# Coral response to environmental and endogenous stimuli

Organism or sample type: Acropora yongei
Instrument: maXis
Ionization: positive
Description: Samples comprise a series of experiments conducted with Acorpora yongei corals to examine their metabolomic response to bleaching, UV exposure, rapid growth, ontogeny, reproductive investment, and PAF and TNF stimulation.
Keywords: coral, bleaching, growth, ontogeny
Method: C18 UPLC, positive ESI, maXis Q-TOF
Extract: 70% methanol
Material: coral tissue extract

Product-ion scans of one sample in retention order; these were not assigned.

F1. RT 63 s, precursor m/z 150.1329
   Ion m/z    rel_int
   97.9902          5
  105.0701          7
  106.0639         15
  107.0767          8
  115.0540          6
  116.9296          8
  117.0694          7
  120.0792         19
  121.0870          8
  122.0964          5
  132.0807          9
  134.0964         72
  135.0015          5
  135.1041        100
  135.9536          3
  136.1057         15
  137.0674          6
  148.1160          8

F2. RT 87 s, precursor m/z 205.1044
   Ion m/z    rel_int
  107.0810          9
  112.9525         10
  115.0530         38
  116.0496          9
  117.0650         19
  118.0628        100
  120.0840          9
  128.0478         11
  130.0628         19
  130.0803          9
  132.0810         36
  142.0653         10
  143.0717         39
  144.0821         16
  145.0796          9
  146.0570         11
  164.9777         10
  170.0574         10

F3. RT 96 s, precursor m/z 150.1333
   Ion m/z    rel_int
   91.0546          8
   94.0664          3
   95.0651          6
  105.0599          8
  107.0685          6
  117.0651          6
  120.0785          7
  122.0957          9
  123.1013          7
  133.0225          6
  134.0666          7
  134.0957         34
  134.9414          6
  135.1035        100
  135.1333          7
  136.1069         15

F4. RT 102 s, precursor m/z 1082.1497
   Ion m/z    rel_int
  115.0531         19
  144.0805         87
  145.0851         25
  156.1446         12
  158.0878         14
  161.1065        100
  162.1101         29
  162.1624         15
  321.2372         14
  807.2533         13
  844.7494         10
  845.7330          9
  855.5657          4
  921.9968         11
  923.0751         11
 1060.5602          8

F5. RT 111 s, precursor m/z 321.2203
   Ion m/z    rel_int
   67.9608          9
  101.9459         11
  117.0479          9
  139.0433          8
  143.0709         11
  144.0801        100
  145.0842         11
  152.9481         11
  161.1048          9
  162.1134         10
  198.9543         12
  205.9341         11
  213.9152         11
  222.9296          8
  239.0426         11
  271.9136          9
  278.9086         10
  296.9255          8

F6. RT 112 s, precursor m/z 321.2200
   Ion m/z    rel_int
  123.0858          8
  131.0876          7
  142.9613          6
  143.0732         12
  144.0798        100
  144.1321          6
  145.0833         32
  156.0624          8
  161.1093          7
  162.1066          8
  167.9173          8
  183.0383          8
  206.0910          7
  222.9057          9
  252.9087         10
  256.9825          6
  274.8914          7
  279.9064          9

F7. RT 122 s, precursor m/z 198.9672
   Ion m/z    rel_int
   96.9351         17
  101.9519         21
  115.9822         14
  116.9337         20
  122.9476         25
  130.9669         19
  138.9507         43
  139.0056         16
  139.9505         16
  140.9579         19
  150.9538         16
  156.9593         44
  157.9601         17
  158.9688         65
  168.9633         18
  174.9713        100
  176.9816         48
  192.9784         19

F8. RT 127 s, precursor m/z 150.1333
   Ion m/z    rel_int
  103.0501         12
  104.0465          4
  106.0680         11
  117.0566          5
  118.0618          8
  119.0785          4
  120.0782         21
  122.0943          9
  134.0949         69
  135.0340          9
  135.1041        100
  135.8841          5
  136.1060          7
  139.9366          7

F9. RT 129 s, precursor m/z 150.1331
   Ion m/z    rel_int
   91.0508         11
  106.0680          8
  116.8885          7
  116.9272          6
  119.0370          7
  119.0718          4
  120.0779         24
  121.0825          9
  134.0948         71
  134.9403         10
  135.1021        100
  136.0509          3
  136.1114          9
  136.9345         10
  137.0696          4
  137.1069          8

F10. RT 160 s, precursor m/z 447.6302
   Ion m/z    rel_int
  112.0484         20
  116.0701         19
  136.0607        100
  136.0804         23
  137.0766         19
  141.0309         17
  152.0571         51
  174.0376         19
  232.0753         17
  242.0579         18
  316.9037         16
  332.1068         17
  346.9428         18
  356.8920         22
  388.0381         17
  420.6707         15
  434.0785         15
  437.1855         15

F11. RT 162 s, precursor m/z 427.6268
   Ion m/z    rel_int
  112.0496         48
  126.0637         12
  136.0596        100
  137.0641         16
  152.0566         20
  161.0583         19
  192.0748         12
  215.0923         12
  216.0851         23
  225.0737         11
  229.0713         11
  260.1278         12
  288.9241         12
  318.9260         14
  364.1391         12
  398.6788         12
  412.0371         12
  426.1043         15

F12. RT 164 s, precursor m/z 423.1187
   Ion m/z    rel_int
  112.0507        100
  120.0751         17
  136.0617         50
  137.0596         21
  152.0523         18
  178.9979         16
  196.0539         20
  215.1160         21
  216.0863         47
  217.0839         21
  283.1187         17
  309.1367         17
  356.0956         21
  367.9969         17
  386.0259         21
  399.2320         18
  405.1468         19
  415.2232         20

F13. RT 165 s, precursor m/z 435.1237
   Ion m/z    rel_int
  112.0489         24
  118.9720         18
  119.0349         18
  136.0606        100
  137.0661         24
  147.0690         17
  152.0559         17
  161.0567         18
  181.0165         18
  216.0914         29
  217.0888         19
  225.0443         19
  270.1901         19
  279.1146         28
  301.9602         18
  375.8494         18
  393.2541         18
  420.2303         19

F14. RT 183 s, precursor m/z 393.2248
   Ion m/z    rel_int
  147.1103         69
  149.0294        100
  159.0905         64
  164.9369         69
  171.9622         68
  177.0571         71
  180.0702         61
  187.1051         60
  211.0591         81
  217.1410         60
  237.1083         58
  258.9039         67
  266.1136         60
  302.1129         60
  326.1359         66
  328.8442         62
  341.1859         58
  379.8850         62

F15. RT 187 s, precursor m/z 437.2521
   Ion m/z    rel_int
  107.0480         75
  110.9751         79
  157.0986         74
  163.1067         71
  174.1402         99
  176.9908         86
  226.1055         78
  241.9252         78
  252.1279         76
  260.1188         78
  265.0917         75
  275.9024         73
  277.9889        100
  280.0099         85
  282.8545         91
  320.0224         76
  339.1915         76
  366.7346         75

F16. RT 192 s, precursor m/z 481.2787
   Ion m/z    rel_int
  129.1037         72
  132.1013         72
  153.1105         76
  157.0186         79
  165.0721         76
  186.1506         85
  201.1245         94
  212.0070         72
  217.0820         89
  217.1125         79
  223.0981         72
  226.1533         94
  235.0867         72
  245.0553         75
  267.1173         89
  287.9478        100
  288.0863         92
  340.0532         85

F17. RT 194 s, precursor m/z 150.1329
   Ion m/z    rel_int
   95.0710          7
   97.9686          6
  103.0481          5
  104.0567          9
  106.0619          5
  106.0926          6
  107.0583          8
  115.0498          7
  116.9339          7
  117.0695          7
  118.0664          8
  120.0813         25
  121.0819          7
  122.0939          8
  134.0957         54
  135.1038        100
  136.1074         12
  139.0950          8

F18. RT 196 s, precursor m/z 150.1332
   Ion m/z    rel_int
   91.0509          6
   94.0675          7
  104.0526          7
  105.0599          7
  106.0618          5
  107.0755          6
  109.8938          7
  116.0488          5
  120.0788         35
  121.0851         12
  134.0960         61
  135.1035        100
  135.1750          6
  136.1071         16
  139.0644          8

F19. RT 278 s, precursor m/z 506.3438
   Ion m/z    rel_int
  104.1080         86
  133.1006         96
  153.0196         83
  168.0645         80
  199.0331         84
  203.0825         88
  209.9923         80
  229.1532         88
  245.7289        100
  278.8689         83
  311.0049         91
  311.1452         81
  319.8267         87
  339.1805         91
  351.9583         83
  377.1512         94
  395.1551         87
  445.2102         83

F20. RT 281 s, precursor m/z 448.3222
   Ion m/z    rel_int
  131.0831         28
  145.1022         26
  149.0961         23
  155.0894         28
  158.0815         53
  200.1501         26
  209.1321         46
  210.1409         26
  213.1628         24
  214.1655         23
  227.1439         74
  227.1820         29
  237.1591         25
  295.2335         25
  319.2412         41
  337.2476        100
  412.2828         64
  413.2967         41

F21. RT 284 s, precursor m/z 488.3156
   Ion m/z    rel_int
  107.9661         51
  113.0602         55
  169.0435         48
  185.0578         54
  229.1619         46
  247.0499         45
  254.9383         55
  279.9763         50
  323.1590         53
  343.1647         50
  369.6823         50
  401.1946         53
  408.8242         63
  413.2736         63
  431.2677        100
  439.9780         48
  440.2243         59
  470.2869         76

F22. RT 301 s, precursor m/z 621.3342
   Ion m/z    rel_int
  109.1003         92
  139.0738         90
  239.1595         78
  257.2124         82
  283.1858         97
  293.1414         75
  294.1371         71
  311.1696         70
  319.1379         85
  323.0841         73
  367.1767         75
  375.2209         65
  404.1661         77
  409.2472         77
  471.6880         68
  493.5556        100
  575.3491         71
  619.3586         67

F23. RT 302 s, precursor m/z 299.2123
   Ion m/z    rel_int
  105.0682         24
  117.0666         49
  119.0844         21
  129.0701        100
  130.0764         20
  131.0863         40
  142.0775         25
  143.0841         59
  155.0838         41
  157.1015         37
  159.1154         26
  169.1005         54
  171.1167         62
  172.1186         29
  181.1009         23
  182.1053         33
  183.1167         56
  287.0840         20

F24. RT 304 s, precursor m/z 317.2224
   Ion m/z    rel_int
   95.0458         24
  105.0690         81
  106.0712         26
  111.0800         22
  119.0832         23
  120.0878         29
  129.0688         35
  130.0787         24
  133.1007         23
  137.0256         22
  147.1169        100
  155.0847         23
  157.1027         33
  169.1011         32
  173.1307         23
  222.8824         22
  246.1379         23
  299.1970         29

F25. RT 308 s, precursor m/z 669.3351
   Ion m/z    rel_int
  119.0826         59
  123.0306         69
  128.9793         64
  131.0853         72
  179.0457         70
  195.0130         61
  223.1077         59
  227.1868         64
  243.9380         68
  274.1198         61
  321.0517         61
  361.2817         57
  383.2039        100
  474.2411         96
  547.1704         63
  558.7246         61
  624.0601         62
  651.3885         64

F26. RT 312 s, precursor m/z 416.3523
   Ion m/z    rel_int
   85.0240         32
   96.0926         38
  123.1166         53
  139.1131         59
  144.1009         72
  163.1476         58
  167.1449         31
  219.2073         36
  220.2126         33
  235.9270         31
  237.2180         73
  250.0532         30
  297.1043         33
  297.2028         31
  339.2525         41
  379.1330         35
  400.1798        100
  401.1812         56

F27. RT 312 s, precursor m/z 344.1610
   Ion m/z    rel_int
  130.8511         19
  131.0014         25
  147.0322         69
  147.1128         19
  156.0355        100
  158.9983         35
  170.9980         32
  182.0331         32
  189.0211         21
  203.0179         31
  228.0590         61
  243.0132         19
  251.0676         20
  263.1221         37
  289.1461         36
  293.0562         37
  294.0490         22
  311.0638         34

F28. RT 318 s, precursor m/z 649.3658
   Ion m/z    rel_int
  109.1016         21
  121.0980         21
  135.1148         20
  145.0468         31
  149.1306         49
  159.1175         38
  163.0555         46
  173.1324         26
  175.1502         31
  205.1964         21
  215.1793         61
  216.1806         29
  233.1871        100
  235.1985         32
  325.2321         25
  349.2268         19
  469.2891         24
  647.3237         31

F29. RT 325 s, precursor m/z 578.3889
   Ion m/z    rel_int
  104.1054         81
  132.1027         49
  180.0567         17
  194.0114         17
  203.9257         18
  210.0500         22
  295.1940         20
  305.0670         26
  321.0415         17
  344.0913         18
  346.1950         19
  356.1336         17
  357.1500         17
  389.2511         19
  560.3555        100
  561.3649         61
  575.2806         23
  576.3477         22

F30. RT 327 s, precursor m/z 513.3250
   Ion m/z    rel_int
   95.0847         22
  105.0687         59
  119.0857         22
  133.1034         41
  135.1181         26
  145.1016         22
  147.1158         24
  149.1316         48
  159.1157         24
  161.0958         23
  161.1326         45
  171.1157         23
  175.1461         71
  185.1329         24
  229.1936         27
  241.1939         34
  259.2020        100
  260.2106         38
